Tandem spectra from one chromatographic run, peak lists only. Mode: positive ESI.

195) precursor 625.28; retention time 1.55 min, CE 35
[195.08:7] [231.29:2] [293.72:2] [322.19:2] [324.19:2] [336.42:2] [354.27:3] [363.33:2] [381.18:6] [395.39:16] [396.22:7] [411.26:4] [413.27:55] [414.38:14] [448.49:4] [449.33:2] [450.42:3] [593.40:16] [594.34:4] [607.37:100] [608.39:34]

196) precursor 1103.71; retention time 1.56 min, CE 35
[339.35:5] [485.33:14] [486.30:10] [504.28:4] [513.94:4] [536.21:5] [598.49:3] [607.27:13] [632.36:6] [647.30:16] [648.42:6] [649.39:3] [665.26:100] [666.40:38] [667.48:8] [835.39:4] [859.26:3] [891.77:7] [892.66:8] [893.38:4] [988.48:3] [1043.44:43] [1044.57:17] [1045.66:8] [1046.74:4] [1073.80:4] [1083.68:16] [1084.58:12]

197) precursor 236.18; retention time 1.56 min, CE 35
[86.07:100] [87.04:6]

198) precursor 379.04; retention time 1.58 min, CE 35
[310.02:100] [311.10:14] [312.02:26]

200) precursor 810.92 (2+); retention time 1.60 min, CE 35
[308.23:6] [421.34:4] [439.28:3] [665.81:17] [666.67:22] [679.85:61] [680.59:62] [681.58:9] [722.68:21] [723.50:5] [727.72:9] [728.71:3] [736.40:99] [737.09:100] [738.05:11] [788.16:34] [788.95:4] [793.13:11] [794.05:8] [994.43:10] [995.61:6] [1065.59:12] [1066.57:7] [1164.63:40] [1165.60:23] [1166.53:5] [1221.68:18] [1222.72:16]

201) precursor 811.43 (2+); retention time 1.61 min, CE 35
[308.20:3] [421.32:3] [439.22:3] [538.31:3] [666.14:22] [667.10:9] [680.15:85] [681.17:16] [722.71:22] [723.46:5] [727.70:10] [728.49:3] [736.44:100] [737.15:76] [738.05:6] [788.10:24] [789.14:6] [792.92:6] [793.68:9] [994.55:5] [995.51:3] [1065.61:10] [1066.71:6] [1164.57:28] [1165.67:15] [1166.69:6] [1221.53:10] [1222.60:8]

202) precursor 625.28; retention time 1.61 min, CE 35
[195.26:7] [276.09:3] [381.28:6] [382.49:3] [395.33:15] [396.40:4] [411.26:7] [413.29:64] [414.26:16] [448.20:5] [450.19:3] [549.42:5] [593.29:15] [594.22:3] [607.37:100] [608.41:49] [609.34:4]

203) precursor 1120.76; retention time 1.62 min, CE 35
[486.41:4] [487.45:4] [505.57:2] [541.34:11] [665.30:33] [666.37:28] [713.60:2] [745.75:6] [765.48:4] [778.09:4] [835.36:4] [860.41:8] [875.59:5] [878.85:2] [893.48:13] [964.34:4] [989.97:14] [1044.59:36] [1084.69:19] [1085.76:7] [1093.60:4] [1102.36:100] [1103.42:10]

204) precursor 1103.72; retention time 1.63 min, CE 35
[339.15:2] [391.36:5] [485.36:11] [486.36:12] [487.25:4] [504.33:5] [536.16:7] [598.50:3] [607.40:8] [632.27:5] [647.31:20] [648.38:11] [665.33:100] [666.39:40] [667.45:7] [745.29:2] [834.39:5] [859.52:3] [891.70:5] [892.35:14] [893.44:7] [988.52:6] [1043.47:29] [1044.56:15] [1045.66:4] [1083.64:16] [1084.77:12] [1085.73:2]

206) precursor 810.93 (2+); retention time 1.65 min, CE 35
[308.23:4] [439.29:2] [456.33:2] [665.85:11] [666.56:12] [680.09:63] [681.07:15] [722.71:20] [723.51:4] [727.68:5] [728.56:2] [736.65:100] [737.61:20] [738.67:2] [780.55:3] [788.11:14] [788.88:7] [793.35:9] [794.23:5] [994.53:5] [1065.55:9] [1066.59:4] [1164.60:22] [1165.56:13] [1166.63:4] [1221.57:8] [1222.58:6] [1223.63:3]

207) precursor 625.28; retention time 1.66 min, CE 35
[195.10:5] [231.12:2] [294.26:2] [322.28:3] [349.30:4] [352.43:3] [363.35:5] [381.18:13] [382.37:3] [395.47:17] [396.49:4] [411.10:5] [412.69:4] [413.36:48] [414.31:12] [448.23:2] [593.23:17] [594.22:6] [607.29:100] [608.28:31]

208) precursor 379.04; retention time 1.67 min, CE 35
[310.04:100] [311.04:13] [312.02:28]

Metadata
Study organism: Glycine max
Acquired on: LTQ-FT (Thermo Fisher Scientific)
Sample: organism: Glycine max; tissue: green seed; cultivar: Kamogawashichiri
Study: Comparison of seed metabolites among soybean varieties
